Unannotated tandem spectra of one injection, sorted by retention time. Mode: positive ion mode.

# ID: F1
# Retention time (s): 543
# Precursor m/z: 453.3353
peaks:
m=90.9765 i=263
m=107.9652 i=94
m=140.0693 i=72
m=153.0361 i=69
m=181.0519 i=85
m=184.1324 i=150
m=184.8823 i=81
m=186.9588 i=75
m=187.0390 i=495
m=188.0342 i=78
m=216.0715 i=78
m=229.0796 i=100
m=270.2808 i=88
m=270.3213 i=100
m=283.0919 i=75
m=284.8108 i=125
m=285.8068 i=110
m=292.8279 i=78
m=345.0071 i=72
m=408.4202 i=197
m=436.4174 i=157
m=453.3301 i=999

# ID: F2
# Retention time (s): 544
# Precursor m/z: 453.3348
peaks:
m=80.9491 i=26
m=85.1018 i=26
m=111.0783 i=27
m=123.0386 i=29
m=138.1247 i=32
m=183.0677 i=43
m=187.0370 i=469
m=188.0384 i=84
m=205.0465 i=92
m=216.9297 i=62
m=246.1171 i=37
m=251.0790 i=23
m=284.8116 i=87
m=295.2662 i=25
m=306.8156 i=24
m=329.1654 i=23
m=353.1198 i=27
m=408.4177 i=24
m=436.4161 i=216
m=437.4177 i=27
m=451.3109 i=47
m=453.3302 i=999

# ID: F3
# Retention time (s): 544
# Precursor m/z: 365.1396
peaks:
m=90.9755 i=328
m=98.9807 i=66
m=158.9613 i=159
m=172.9798 i=76
m=181.0808 i=53
m=226.9514 i=132
m=237.0956 i=76
m=297.1951 i=73
m=303.0080 i=53
m=312.2007 i=89
m=321.2654 i=63
m=339.9216 i=99
m=363.1585 i=66
m=363.2163 i=83
m=363.2725 i=122
m=365.1382 i=999

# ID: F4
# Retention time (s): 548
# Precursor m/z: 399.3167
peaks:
m=80.9480 i=177
m=87.9566 i=260
m=90.9786 i=239
m=155.0830 i=187
m=160.9969 i=229
m=182.8950 i=271
m=183.9037 i=281
m=184.8903 i=999
m=185.1413 i=198
m=190.9038 i=614
m=211.0900 i=208
m=228.9279 i=187
m=243.0855 i=302
m=251.1240 i=229
m=268.8137 i=177
m=284.8147 i=947
m=303.8546 i=177
m=337.8058 i=291
m=340.3178 i=323
m=362.8020 i=219
m=378.0122 i=219
m=397.2845 i=385

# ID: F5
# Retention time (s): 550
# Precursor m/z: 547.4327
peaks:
m=85.0643 i=60
m=116.0813 i=70
m=150.1049 i=60
m=158.9752 i=66
m=168.0358 i=52
m=184.8978 i=60
m=208.8910 i=52
m=220.1483 i=64
m=296.3208 i=82
m=298.3446 i=367
m=314.3596 i=62
m=332.9518 i=58
m=343.7708 i=66
m=347.2548 i=247
m=347.3120 i=62
m=348.2680 i=80
m=410.9133 i=72
m=470.4318 i=54
m=495.8152 i=64
m=545.3636 i=82
m=545.7324 i=118
m=547.4281 i=999

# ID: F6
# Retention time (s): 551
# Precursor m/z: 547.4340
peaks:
m=152.0043 i=31
m=177.0060 i=36
m=181.9500 i=38
m=212.0460 i=66
m=237.1067 i=33
m=245.0073 i=30
m=266.9507 i=31
m=279.2044 i=31
m=281.0965 i=46
m=298.3498 i=105
m=338.0951 i=33
m=339.1621 i=34
m=347.2115 i=33
m=347.2572 i=398
m=348.1360 i=37
m=386.7691 i=33
m=398.2957 i=31
m=453.9265 i=36
m=532.7092 i=41
m=545.3605 i=174
m=545.6942 i=79
m=547.4341 i=999

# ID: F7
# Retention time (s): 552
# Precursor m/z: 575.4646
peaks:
m=87.9746 i=21
m=190.0194 i=24
m=198.0596 i=19
m=250.2487 i=21
m=256.2787 i=21
m=267.1156 i=18
m=273.1887 i=25
m=277.9506 i=21
m=279.2403 i=18
m=281.0026 i=25
m=281.8893 i=21
m=306.0201 i=22
m=319.2258 i=173
m=320.2286 i=44
m=321.2277 i=34
m=325.9142 i=19
m=337.1206 i=21
m=439.2162 i=19
m=573.3542 i=50
m=573.4342 i=21
m=573.4848 i=50
m=575.4639 i=999

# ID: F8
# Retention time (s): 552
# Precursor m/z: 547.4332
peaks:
m=80.9446 i=52
m=140.9591 i=54
m=169.0317 i=60
m=180.9917 i=44
m=211.0513 i=68
m=216.9153 i=46
m=244.0245 i=66
m=280.9482 i=48
m=284.9303 i=44
m=296.3299 i=97
m=298.3488 i=257
m=299.3499 i=54
m=300.1983 i=46
m=342.1285 i=48
m=347.2540 i=267
m=363.2606 i=68
m=377.2690 i=50
m=453.2613 i=46
m=499.8655 i=44
m=545.3466 i=85
m=545.3820 i=46
m=547.4363 i=999

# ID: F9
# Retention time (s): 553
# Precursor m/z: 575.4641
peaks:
m=80.9473 i=24
m=148.1209 i=16
m=158.9675 i=17
m=166.9538 i=16
m=190.9844 i=17
m=191.0098 i=15
m=226.9506 i=26
m=243.2127 i=15
m=256.8303 i=15
m=295.8857 i=23
m=297.2465 i=20
m=298.3464 i=18
m=319.2228 i=111
m=320.2331 i=45
m=336.9227 i=36
m=337.1022 i=20
m=426.4339 i=21
m=570.6837 i=20
m=573.3610 i=23
m=573.3985 i=15
m=573.4484 i=18
m=575.4644 i=999

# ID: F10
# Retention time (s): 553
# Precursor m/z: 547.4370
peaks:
m=87.0438 i=107
m=177.1105 i=96
m=190.8990 i=100
m=215.0811 i=133
m=248.2337 i=92
m=284.8095 i=217
m=298.3441 i=608
m=298.7033 i=114
m=299.3539 i=170
m=309.3302 i=111
m=347.2528 i=243
m=390.0975 i=166
m=421.0597 i=100
m=457.7542 i=96
m=490.7077 i=107
m=504.9258 i=96
m=531.1752 i=147
m=544.3823 i=96
m=545.3668 i=177
m=545.7003 i=391
m=545.8716 i=111
m=547.4379 i=999

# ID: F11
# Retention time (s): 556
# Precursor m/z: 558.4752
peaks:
m=81.0681 i=293
m=86.0545 i=247
m=105.0461 i=348
m=153.1332 i=293
m=154.1700 i=257
m=158.9651 i=568
m=168.0394 i=348
m=170.0341 i=257
m=184.9019 i=284
m=206.1493 i=284
m=216.9206 i=312
m=226.9525 i=422
m=237.1796 i=266
m=283.2632 i=312
m=311.2937 i=999
m=333.2702 i=449
m=342.7627 i=275
m=352.7987 i=431
m=362.9236 i=403
m=515.3038 i=302
m=525.3243 i=302
m=555.2850 i=586

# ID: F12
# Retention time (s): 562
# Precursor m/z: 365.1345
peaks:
m=80.9470 i=76
m=82.9484 i=114
m=90.9760 i=214
m=91.9797 i=73
m=158.9364 i=80
m=158.9669 i=62
m=184.8882 i=366
m=226.9515 i=270
m=227.9523 i=55
m=227.9791 i=83
m=230.9832 i=90
m=294.9386 i=66
m=319.2729 i=69
m=362.8613 i=55
m=363.1924 i=159
m=363.2471 i=62
m=365.1399 i=999

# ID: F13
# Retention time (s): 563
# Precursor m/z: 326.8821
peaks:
m=83.0823 i=66
m=90.9761 i=999
m=91.0047 i=82
m=104.0084 i=66
m=119.0568 i=95
m=122.0816 i=98
m=148.1110 i=63
m=149.0057 i=79
m=158.9615 i=719
m=174.0927 i=88
m=188.8970 i=66
m=190.9042 i=192
m=200.9561 i=76
m=207.1318 i=66
m=222.8312 i=91
m=261.8936 i=192
m=263.8919 i=60
m=271.0947 i=98
m=296.2537 i=60
m=325.1492 i=91
m=325.2015 i=129
m=325.3260 i=66

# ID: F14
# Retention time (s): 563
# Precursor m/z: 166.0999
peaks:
m=107.0590 i=54
m=120.0803 i=86
m=124.0856 i=765
m=125.0734 i=90
m=125.0879 i=60
m=126.0662 i=22
m=147.0542 i=29
m=148.0796 i=74
m=149.0686 i=29
m=149.0835 i=35
m=151.0107 i=33
m=152.0048 i=28
m=166.0974 i=999

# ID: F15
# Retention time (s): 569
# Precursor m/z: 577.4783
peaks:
m=93.0724 i=69
m=99.0450 i=66
m=153.0488 i=66
m=157.1278 i=64
m=179.1425 i=80
m=247.1626 i=72
m=263.2362 i=66
m=349.2663 i=362
m=350.2658 i=116
m=399.1750 i=86
m=461.8895 i=86
m=511.0078 i=122
m=514.3945 i=64
m=517.3099 i=80
m=543.4531 i=72
m=574.4165 i=64
m=574.4531 i=72
m=575.2706 i=72
m=575.4117 i=495
m=575.4760 i=299
m=575.4884 i=335
m=577.4813 i=999

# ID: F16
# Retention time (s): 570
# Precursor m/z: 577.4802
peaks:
m=81.0293 i=31
m=99.0830 i=25
m=135.1174 i=25
m=144.0957 i=41
m=199.1472 i=27
m=221.1137 i=31
m=256.2591 i=24
m=290.1604 i=30
m=322.2287 i=34
m=331.2404 i=29
m=349.1844 i=38
m=349.2709 i=256
m=350.2672 i=69
m=368.9639 i=25
m=388.2134 i=24
m=574.3448 i=45
m=574.3890 i=26
m=574.4742 i=38
m=575.3466 i=52
m=575.4137 i=79
m=575.4661 i=148
m=577.4831 i=999

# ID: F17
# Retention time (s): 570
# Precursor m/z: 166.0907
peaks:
m=84.0424 i=58
m=85.0389 i=26
m=97.0799 i=34
m=120.0783 i=26
m=121.0736 i=21
m=123.0916 i=30
m=124.0861 i=999
m=125.0745 i=30
m=125.0902 i=35
m=148.0885 i=112

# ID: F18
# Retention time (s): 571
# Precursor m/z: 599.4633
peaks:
m=123.0425 i=29
m=125.0825 i=36
m=184.8881 i=44
m=211.2150 i=41
m=217.0062 i=30
m=226.9375 i=57
m=293.3627 i=31
m=294.2182 i=54
m=319.2256 i=146
m=321.2374 i=71
m=356.2153 i=38
m=362.8274 i=38
m=367.2096 i=35
m=367.3846 i=37
m=432.9978 i=30
m=511.7028 i=41
m=528.4081 i=31
m=557.3297 i=55
m=596.3250 i=41
m=597.4930 i=30
m=597.8828 i=37
m=599.4642 i=999

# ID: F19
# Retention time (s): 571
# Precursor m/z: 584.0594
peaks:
m=115.9685 i=175
m=137.0961 i=96
m=143.1059 i=107
m=184.8961 i=127
m=210.0902 i=131
m=212.0417 i=139
m=215.1604 i=103
m=226.9493 i=251
m=230.9827 i=111
m=298.9825 i=143
m=305.2383 i=123
m=390.2413 i=111
m=390.8083 i=103
m=407.2391 i=119
m=443.1980 i=96
m=447.8126 i=96
m=452.3627 i=127
m=466.2806 i=115
m=580.4974 i=103
m=582.3693 i=557
m=582.4692 i=127
m=584.0602 i=999

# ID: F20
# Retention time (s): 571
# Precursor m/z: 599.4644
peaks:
m=90.9783 i=77
m=116.1433 i=61
m=152.9942 i=70
m=199.1732 i=48
m=206.1990 i=51
m=226.9521 i=307
m=234.0209 i=58
m=293.2058 i=65
m=319.2183 i=99
m=320.2226 i=80
m=321.2383 i=58
m=327.2856 i=106
m=342.9918 i=46
m=362.7674 i=48
m=362.9247 i=58
m=368.9615 i=53
m=373.2036 i=53
m=416.9430 i=63
m=439.2277 i=48
m=596.3881 i=85
m=596.8794 i=63
m=599.4641 i=999

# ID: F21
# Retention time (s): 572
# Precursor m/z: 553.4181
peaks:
m=182.8991 i=27
m=245.2318 i=49
m=263.2364 i=35
m=273.1813 i=79
m=274.1843 i=42
m=298.3478 i=57
m=299.3519 i=24
m=309.2821 i=22
m=325.2086 i=108
m=326.2079 i=22
m=327.2924 i=87
m=550.6299 i=999
m=551.3434 i=24
m=551.3795 i=24
m=551.6342 i=443
m=553.4207 i=184

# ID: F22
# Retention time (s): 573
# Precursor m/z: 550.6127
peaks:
m=146.9752 i=85
m=216.9206 i=118
m=229.1382 i=79
m=242.1426 i=121
m=258.0489 i=79
m=273.1812 i=398
m=280.1587 i=79
m=287.1892 i=158
m=297.3349 i=161
m=298.2923 i=82
m=298.3482 i=516
m=300.3571 i=200
m=325.2128 i=999
m=326.1897 i=79
m=326.2214 i=109
m=334.9774 i=85
m=377.2566 i=94
m=399.2569 i=103
m=414.3167 i=91
m=548.3204 i=109
m=548.4007 i=88
m=548.6138 i=88

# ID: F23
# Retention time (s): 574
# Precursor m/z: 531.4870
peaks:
m=90.9608 i=14
m=90.9779 i=31
m=140.0634 i=14
m=158.9633 i=58
m=179.1043 i=18
m=187.1148 i=15
m=225.8828 i=15
m=226.9530 i=207
m=237.2206 i=14
m=245.2231 i=13
m=305.1405 i=13
m=321.6647 i=17
m=337.0879 i=13
m=337.1210 i=14
m=405.3496 i=13
m=407.0028 i=13
m=486.3347 i=15
m=501.2208 i=14
m=529.2711 i=14
m=529.3412 i=21
m=529.3988 i=42
m=531.4869 i=999

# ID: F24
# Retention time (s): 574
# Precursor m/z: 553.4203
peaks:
m=162.1380 i=24
m=226.9473 i=24
m=245.2226 i=30
m=273.1823 i=37
m=297.3307 i=37
m=298.3488 i=85
m=299.3528 i=43
m=309.2791 i=21
m=325.2109 i=130
m=327.2887 i=23
m=509.4981 i=21
m=550.6289 i=999
m=551.4490 i=22
m=551.5555 i=21
m=551.6331 i=556
m=553.4191 i=297

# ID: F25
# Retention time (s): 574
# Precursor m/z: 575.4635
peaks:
m=175.1379 i=53
m=187.0952 i=53
m=200.9498 i=62
m=227.0422 i=57
m=233.0282 i=53
m=243.2105 i=53
m=299.1988 i=68
m=326.3637 i=57
m=336.9290 i=66
m=347.2496 i=251
m=347.3434 i=60
m=348.2741 i=60
m=349.2189 i=62
m=349.2716 i=444
m=350.2705 i=83
m=390.3033 i=60
m=411.8575 i=53
m=465.1971 i=55
m=503.3102 i=68
m=573.3580 i=68
m=573.4872 i=76
m=575.4639 i=999

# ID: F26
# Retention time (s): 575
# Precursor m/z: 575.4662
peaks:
m=99.0721 i=12
m=147.1260 i=16
m=158.9662 i=15
m=163.1167 i=13
m=177.9932 i=18
m=195.9678 i=15
m=200.9543 i=27
m=226.9524 i=15
m=273.7037 i=14
m=309.3294 i=13
m=325.2137 i=25
m=338.1091 i=13
m=347.2567 i=115
m=348.2587 i=24
m=349.1803 i=13
m=349.2726 i=84
m=401.8840 i=13
m=445.1733 i=12
m=557.4856 i=12
m=573.3691 i=27
m=573.4797 i=27
m=575.4650 i=999

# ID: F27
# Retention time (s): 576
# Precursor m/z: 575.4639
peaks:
m=191.0281 i=8
m=233.2223 i=6
m=240.8989 i=6
m=243.1670 i=5
m=307.1563 i=6
m=325.2771 i=6
m=327.2937 i=6
m=334.2359 i=5
m=346.2646 i=9
m=347.2548 i=215
m=348.2265 i=8
m=348.2575 i=59
m=349.2439 i=8
m=349.2717 i=22
m=371.1634 i=5
m=387.2947 i=6
m=533.0117 i=5
m=572.4656 i=7
m=573.3672 i=16
m=573.4555 i=12
m=573.5082 i=6
m=575.4652 i=999

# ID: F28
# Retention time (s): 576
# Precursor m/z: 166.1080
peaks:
m=80.9477 i=41
m=84.0405 i=85
m=84.0562 i=67
m=97.9408 i=56
m=123.0937 i=110
m=124.0340 i=56
m=124.0872 i=999
m=125.0761 i=347
m=148.0854 i=113
m=149.0820 i=146

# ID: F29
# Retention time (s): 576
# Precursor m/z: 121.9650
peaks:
m=94.0643 i=47
m=110.0601 i=44
m=121.9659 i=999

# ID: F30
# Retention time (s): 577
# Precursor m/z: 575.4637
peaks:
m=82.9429 i=7
m=119.0891 i=6
m=140.0302 i=6
m=147.1099 i=6
m=158.9665 i=9
m=169.0387 i=13
m=170.0332 i=6
m=181.1532 i=6
m=227.0306 i=8
m=266.9616 i=6
m=325.0061 i=8
m=336.9330 i=8
m=337.1595 i=10
m=337.9362 i=10
m=347.1434 i=8
m=347.2571 i=146
m=348.2571 i=50
m=408.9850 i=7
m=516.1997 i=6
m=573.3511 i=22
m=573.4395 i=16
m=575.4632 i=999

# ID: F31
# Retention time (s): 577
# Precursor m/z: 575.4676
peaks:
m=100.1112 i=7
m=101.0672 i=8
m=123.1156 i=6
m=139.1115 i=9
m=148.9861 i=7
m=162.1334 i=7
m=172.0146 i=7
m=175.0312 i=7
m=215.1566 i=6
m=216.9262 i=11
m=256.0041 i=6
m=270.9756 i=12
m=298.3476 i=7
m=338.9026 i=7
m=347.1841 i=10
m=347.2564 i=114
m=348.2574 i=24
m=463.9173 i=6
m=464.4286 i=6
m=573.2437 i=14
m=573.3570 i=22
m=575.4647 i=999

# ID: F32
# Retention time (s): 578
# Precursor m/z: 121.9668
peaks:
m=95.0583 i=84
m=121.9655 i=999

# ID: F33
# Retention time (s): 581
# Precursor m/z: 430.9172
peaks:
m=90.9393 i=52
m=90.9761 i=233
m=123.0410 i=71
m=132.0843 i=55
m=158.9635 i=52
m=159.0027 i=52
m=184.8863 i=137
m=191.9025 i=77
m=198.9921 i=55
m=226.8068 i=60
m=226.8908 i=69
m=226.9503 i=999
m=294.9487 i=107
m=296.0773 i=63
m=296.9874 i=71
m=345.1069 i=91
m=360.9841 i=58
m=428.2148 i=69
m=428.2491 i=58
m=428.3098 i=156
m=429.2894 i=184
m=429.3681 i=187

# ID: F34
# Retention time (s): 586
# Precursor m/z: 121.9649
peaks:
m=102.9551 i=66
m=106.0652 i=91
m=120.0407 i=97
m=121.9662 i=999

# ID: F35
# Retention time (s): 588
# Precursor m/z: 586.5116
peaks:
m=147.1201 i=146
m=154.9888 i=133
m=186.9966 i=163
m=195.1024 i=129
m=219.9292 i=141
m=226.9520 i=240
m=266.2567 i=124
m=278.9888 i=116
m=287.2389 i=120
m=297.1338 i=129
m=305.2504 i=129
m=361.2731 i=377
m=368.0127 i=150
m=375.3731 i=137
m=514.2274 i=154
m=540.0807 i=124
m=563.5541 i=129
m=583.3883 i=197
m=584.4540 i=120
m=584.5024 i=124
m=584.8846 i=150
m=586.5173 i=999

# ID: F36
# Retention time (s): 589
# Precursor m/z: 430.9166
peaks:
m=90.9773 i=490
m=125.0283 i=61
m=140.0834 i=94
m=147.0155 i=55
m=158.9656 i=263
m=163.0773 i=83
m=193.1267 i=66
m=205.0350 i=55
m=225.0542 i=72
m=226.9514 i=999
m=228.9622 i=58
m=288.1577 i=64
m=294.9381 i=238
m=295.1016 i=83
m=302.9529 i=66
m=306.9449 i=58
m=362.9204 i=55
m=363.0348 i=64
m=428.3053 i=158
m=428.3550 i=91
m=429.2820 i=354
m=429.3765 i=183

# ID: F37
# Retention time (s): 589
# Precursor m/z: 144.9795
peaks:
m=121.9654 i=999
m=122.9695 i=35
m=123.9660 i=36
m=131.9610 i=182
m=144.9820 i=379

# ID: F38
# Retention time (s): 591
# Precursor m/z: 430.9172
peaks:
m=90.9758 i=589
m=106.9688 i=91
m=137.0546 i=88
m=153.0943 i=65
m=158.9658 i=612
m=159.0022 i=62
m=216.9326 i=78
m=226.9512 i=999
m=229.0805 i=72
m=252.8672 i=65
m=255.1065 i=88
m=298.9691 i=59
m=299.9891 i=81
m=318.8781 i=65
m=323.1455 i=94
m=361.2314 i=62
m=396.3278 i=85
m=397.1669 i=114
m=428.3062 i=280
m=429.2007 i=62
m=429.2736 i=303
m=429.3184 i=107

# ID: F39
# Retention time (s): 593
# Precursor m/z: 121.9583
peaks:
m=121.0734 i=89
m=121.9644 i=999
m=122.0967 i=652

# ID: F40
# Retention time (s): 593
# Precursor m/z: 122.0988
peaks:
m=120.9879 i=50
m=121.0480 i=28
m=121.0761 i=35
m=121.9652 i=999
m=122.0737 i=115
m=122.0954 i=343

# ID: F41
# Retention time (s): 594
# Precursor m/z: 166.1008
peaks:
m=81.0394 i=23
m=82.0242 i=29
m=83.0588 i=38
m=84.0397 i=30
m=109.0679 i=31
m=123.0909 i=23
m=124.0642 i=38
m=124.0877 i=436
m=125.0855 i=97
m=125.1033 i=36
m=126.0538 i=32
m=148.0889 i=87
m=150.0673 i=24
m=166.0986 i=999

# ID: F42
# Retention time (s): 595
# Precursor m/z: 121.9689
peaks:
m=94.8847 i=999

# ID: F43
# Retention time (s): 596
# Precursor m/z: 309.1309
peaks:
m=80.9453 i=83
m=90.9763 i=110
m=123.0405 i=48
m=123.1276 i=39
m=123.1609 i=51
m=154.0883 i=57
m=160.0473 i=73
m=173.0010 i=80
m=207.0888 i=46
m=223.1032 i=55
m=225.1127 i=55
m=263.0733 i=41
m=267.1388 i=39
m=270.2761 i=62
m=284.0335 i=76
m=307.1293 i=57
m=307.1649 i=135
m=309.1308 i=999

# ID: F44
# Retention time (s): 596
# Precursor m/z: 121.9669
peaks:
m=121.0729 i=27
m=121.9663 i=999
m=122.0697 i=190
m=122.0954 i=360

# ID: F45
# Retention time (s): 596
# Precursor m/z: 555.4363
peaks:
m=90.9756 i=91
m=93.0695 i=107
m=150.9965 i=91
m=206.1363 i=111
m=216.9224 i=146
m=221.0393 i=94
m=223.1779 i=98
m=226.9552 i=156
m=273.1823 i=143
m=327.2299 i=257
m=372.7397 i=111
m=465.2653 i=88
m=497.2891 i=107
m=502.3170 i=114
m=538.4534 i=127
m=551.6371 i=114
m=552.3579 i=111
m=552.5623 i=137
m=552.6385 i=426
m=553.3377 i=241
m=553.8743 i=114
m=555.4395 i=999

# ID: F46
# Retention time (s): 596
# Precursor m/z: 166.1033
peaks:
m=83.0604 i=37
m=84.0424 i=83
m=107.9687 i=32
m=108.0040 i=43
m=124.0869 i=999
m=125.0863 i=54
m=148.0883 i=71

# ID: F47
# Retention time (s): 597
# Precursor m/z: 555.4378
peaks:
m=80.9494 i=151
m=82.9440 i=89
m=123.0406 i=130
m=216.9304 i=96
m=218.9257 i=100
m=256.2570 i=89
m=273.1781 i=299
m=287.0752 i=117
m=327.2543 i=110
m=330.9358 i=96
m=423.9373 i=96
m=453.2875 i=113
m=485.0734 i=113
m=551.6225 i=189
m=552.3683 i=158
m=552.5357 i=151
m=552.6310 i=765
m=553.2921 i=172
m=553.3487 i=268
m=553.6370 i=268
m=553.8445 i=120
m=555.4329 i=999

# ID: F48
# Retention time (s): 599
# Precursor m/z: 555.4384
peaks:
m=80.9505 i=25
m=152.9681 i=21
m=226.9531 i=33
m=273.1788 i=139
m=274.1790 i=39
m=291.6777 i=21
m=294.9380 i=22
m=299.1891 i=47
m=327.2279 i=245
m=328.2313 i=68
m=391.8682 i=19
m=443.7853 i=25
m=487.0300 i=23
m=527.1196 i=24
m=551.6313 i=36
m=552.5532 i=27
m=552.6384 i=114
m=553.3215 i=46
m=553.3599 i=74
m=553.6392 i=31
m=553.8414 i=33
m=555.4347 i=999

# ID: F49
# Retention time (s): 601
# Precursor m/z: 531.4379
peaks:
m=90.9752 i=61
m=105.0034 i=33
m=158.9653 i=78
m=190.8967 i=22
m=226.9176 i=27
m=226.9503 i=302
m=227.9577 i=31
m=299.1557 i=24
m=330.1805 i=26
m=331.2612 i=58
m=331.9455 i=22
m=337.1071 i=22
m=362.9270 i=22
m=376.9857 i=21
m=436.9539 i=25
m=461.3621 i=26
m=463.2085 i=29
m=497.3065 i=24
m=528.2897 i=21
m=529.2720 i=31
m=529.3817 i=24
m=531.4401 i=999

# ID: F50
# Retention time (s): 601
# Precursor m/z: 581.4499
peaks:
m=97.1008 i=117
m=149.1292 i=95
m=161.1380 i=109
m=175.1500 i=140
m=195.9693 i=123
m=215.9870 i=95
m=245.2257 i=279
m=263.2357 i=220
m=264.2362 i=95
m=299.1982 i=206
m=301.2164 i=237
m=309.2877 i=142
m=311.0167 i=95
m=325.2088 i=380
m=327.2258 i=243
m=327.2937 i=226
m=328.2938 i=109
m=329.3208 i=103
m=444.9910 i=106
m=578.6454 i=112
m=579.6597 i=209
m=581.4476 i=999

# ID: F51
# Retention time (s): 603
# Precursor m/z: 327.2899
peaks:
m=80.9485 i=77
m=85.0659 i=67
m=90.9764 i=999
m=97.1033 i=74
m=155.9649 i=40
m=158.9635 i=756
m=176.9787 i=55
m=186.2215 i=82
m=190.9657 i=50
m=191.9016 i=67
m=199.1478 i=59
m=245.2231 i=64
m=258.9735 i=79
m=259.0082 i=55
m=261.9029 i=47
m=263.2419 i=59
m=265.2491 i=40
m=279.2305 i=45
m=305.0068 i=57
m=325.1187 i=55
m=325.1971 i=74

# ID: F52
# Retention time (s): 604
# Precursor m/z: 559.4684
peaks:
m=81.0701 i=23
m=83.0497 i=21
m=83.0854 i=14
m=87.0319 i=22
m=111.1208 i=17
m=135.1197 i=18
m=147.1168 i=22
m=149.1319 i=26
m=171.1383 i=17
m=189.1659 i=17
m=190.0222 i=13
m=197.1568 i=15
m=207.1753 i=19
m=227.0922 i=17
m=245.2292 i=23
m=281.2516 i=14
m=515.3211 i=25
m=536.8243 i=14
m=555.4622 i=14
m=557.4189 i=23
m=557.5063 i=24
m=559.4702 i=999

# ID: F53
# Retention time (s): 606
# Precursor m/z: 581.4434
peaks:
m=195.9715 i=109
m=209.0798 i=65
m=234.9922 i=65
m=235.9580 i=138
m=242.9292 i=68
m=245.2297 i=147
m=293.1158 i=79
m=301.2103 i=480
m=302.2170 i=193
m=303.2223 i=84
m=325.0986 i=106
m=325.1604 i=87
m=325.2099 i=999
m=326.2185 i=361
m=399.9418 i=114
m=578.5831 i=166
m=578.6396 i=155
m=578.6746 i=185
m=579.0123 i=87
m=579.3552 i=73
m=579.5754 i=68
m=579.6517 i=130

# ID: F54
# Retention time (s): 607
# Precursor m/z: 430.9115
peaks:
m=90.9760 i=219
m=158.9685 i=80
m=160.1372 i=38
m=226.9220 i=87
m=226.9533 i=999
m=228.8929 i=34
m=246.9992 i=45
m=294.2763 i=33
m=295.1035 i=34
m=305.0154 i=47
m=306.1100 i=40
m=329.1685 i=34
m=346.1672 i=40
m=350.0500 i=38
m=362.0738 i=62
m=372.1651 i=42
m=385.1717 i=38
m=392.0997 i=38
m=428.3262 i=45
m=428.4121 i=51
m=429.2367 i=36
m=429.2894 i=129

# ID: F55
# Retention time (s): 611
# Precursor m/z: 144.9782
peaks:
m=121.9656 i=999
m=123.9633 i=57
m=131.9605 i=102
m=144.9820 i=212

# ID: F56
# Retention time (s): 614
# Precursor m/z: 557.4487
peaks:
m=120.9880 i=396
m=133.0892 i=476
m=150.0670 i=444
m=188.1041 i=428
m=215.0659 i=428
m=215.1683 i=539
m=226.9484 i=999
m=252.9701 i=539
m=285.0055 i=682
m=295.9124 i=444
m=319.0492 i=396
m=322.0355 i=428
m=329.2528 i=444
m=339.1978 i=460
m=368.9333 i=460
m=381.0911 i=476
m=424.9228 i=412
m=513.9510 i=571
m=554.3578 i=587
m=555.2602 i=856
m=555.4348 i=666
m=555.4700 i=824

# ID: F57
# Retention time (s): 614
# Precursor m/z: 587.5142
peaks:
m=123.0423 i=403
m=135.1185 i=416
m=157.1189 i=361
m=165.1602 i=361
m=168.0411 i=416
m=195.9751 i=555
m=245.2209 i=444
m=251.0585 i=403
m=253.1113 i=375
m=263.2431 i=999
m=294.9396 i=375
m=295.9016 i=444
m=309.2815 i=638
m=382.0574 i=597
m=386.9792 i=430
m=426.9003 i=389
m=472.1842 i=375
m=521.0075 i=555
m=583.8762 i=375
m=584.4977 i=597
m=584.9902 i=389
m=585.4941 i=999

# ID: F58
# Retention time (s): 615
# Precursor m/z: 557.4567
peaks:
m=90.9770 i=69
m=158.9688 i=81
m=173.0040 i=77
m=190.0083 i=49
m=216.9182 i=61
m=226.9539 i=238
m=242.2601 i=51
m=284.2875 i=49
m=321.2921 i=57
m=330.2567 i=106
m=337.0900 i=57
m=356.0184 i=51
m=406.8347 i=59
m=479.0056 i=63
m=501.6902 i=55
m=510.9797 i=67
m=554.4203 i=108
m=554.8560 i=51
m=555.0424 i=53
m=555.3870 i=79
m=555.4366 i=51
m=557.4526 i=999

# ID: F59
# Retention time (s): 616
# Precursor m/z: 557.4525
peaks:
m=158.9650 i=232
m=184.9756 i=114
m=226.9471 i=197
m=295.8960 i=83
m=326.2812 i=86
m=329.2463 i=237
m=343.9010 i=63
m=352.9030 i=88
m=378.4632 i=91
m=386.9875 i=76
m=404.9337 i=61
m=407.2411 i=63
m=440.9687 i=66
m=468.8890 i=63
m=488.7910 i=71
m=494.2599 i=83
m=515.3296 i=91
m=516.1161 i=91
m=523.3743 i=78
m=555.2762 i=86
m=555.4244 i=73
m=557.4534 i=999

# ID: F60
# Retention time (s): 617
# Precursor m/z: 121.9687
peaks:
m=107.0706 i=81
m=121.9668 i=999

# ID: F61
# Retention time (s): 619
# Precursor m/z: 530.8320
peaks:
m=80.9463 i=75
m=90.0980 i=51
m=90.9770 i=244
m=144.9916 i=59
m=158.9657 i=264
m=163.0089 i=73
m=223.9027 i=45
m=226.9512 i=999
m=227.9426 i=73
m=235.9628 i=53
m=258.0147 i=73
m=263.9577 i=51
m=274.1020 i=67
m=299.9057 i=57
m=327.1875 i=61
m=331.9510 i=55
m=342.1418 i=49
m=343.1063 i=55
m=349.9029 i=47
m=352.1117 i=47
m=416.8707 i=49
m=462.2283 i=104

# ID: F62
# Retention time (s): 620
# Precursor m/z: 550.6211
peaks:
m=80.9498 i=183
m=107.9658 i=167
m=122.0067 i=222
m=139.1100 i=183
m=213.9802 i=133
m=215.9948 i=128
m=224.0970 i=206
m=234.1478 i=139
m=243.2192 i=189
m=276.0018 i=150
m=296.1531 i=144
m=298.3487 i=999
m=299.3519 i=194
m=418.0090 i=183
m=463.7196 i=200
m=466.1523 i=167
m=467.1543 i=167
m=536.9886 i=144
m=544.6366 i=133
m=547.3990 i=216
m=547.5176 i=167
m=548.3151 i=155

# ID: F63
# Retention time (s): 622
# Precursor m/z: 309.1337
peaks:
m=158.9704 i=999
m=170.9625 i=710
m=172.9788 i=552
m=174.9377 i=631
m=189.1203 i=894
m=195.9725 i=447
m=212.2303 i=447
m=214.9506 i=500
m=240.9828 i=946
m=241.0370 i=500
m=253.1001 i=631
m=268.1347 i=473
m=295.8977 i=788
m=307.1112 i=552
m=307.1709 i=421
m=307.2584 i=421

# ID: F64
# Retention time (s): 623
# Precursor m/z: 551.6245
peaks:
m=105.0669 i=18
m=173.2073 i=32
m=187.1127 i=26
m=213.0170 i=20
m=217.9832 i=21
m=267.2222 i=33
m=270.2825 i=20
m=298.3417 i=102
m=299.3499 i=24
m=312.3338 i=18
m=333.2137 i=18
m=349.2237 i=25
m=386.2341 i=18
m=423.1371 i=21
m=437.1770 i=21
m=464.2383 i=22
m=473.3865 i=18
m=482.0039 i=20
m=491.1294 i=26
m=513.0306 i=22
m=548.6962 i=24
m=551.6310 i=999

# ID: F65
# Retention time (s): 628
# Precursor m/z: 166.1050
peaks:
m=83.0579 i=73
m=107.0593 i=41
m=123.0939 i=47
m=124.0862 i=999
m=125.0824 i=162
m=126.0422 i=42
m=138.0972 i=30
m=148.0881 i=26

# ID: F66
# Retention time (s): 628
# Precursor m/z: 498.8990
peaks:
m=80.9484 i=42
m=87.0425 i=39
m=87.9743 i=48
m=90.9780 i=135
m=151.0143 i=48
m=158.9603 i=175
m=160.9702 i=41
m=162.0161 i=90
m=182.8910 i=61
m=195.9713 i=41
m=226.9507 i=999
m=233.1073 i=42
m=265.0067 i=46
m=277.1729 i=50
m=295.0111 i=54
m=309.1631 i=41
m=361.2220 i=48
m=362.1625 i=46
m=362.9233 i=61
m=429.1441 i=46
m=433.0089 i=57
m=497.0090 i=48

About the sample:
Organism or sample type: Homo sapiens
Acquired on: impact
Sample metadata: material: feces; extract: ethanol-water (9:1); method: C18 reverse phase, ESI positive, Maxis Impact HD; clinical group: healthy; time: day 12
Title: Malawi Legume Study
MassIVE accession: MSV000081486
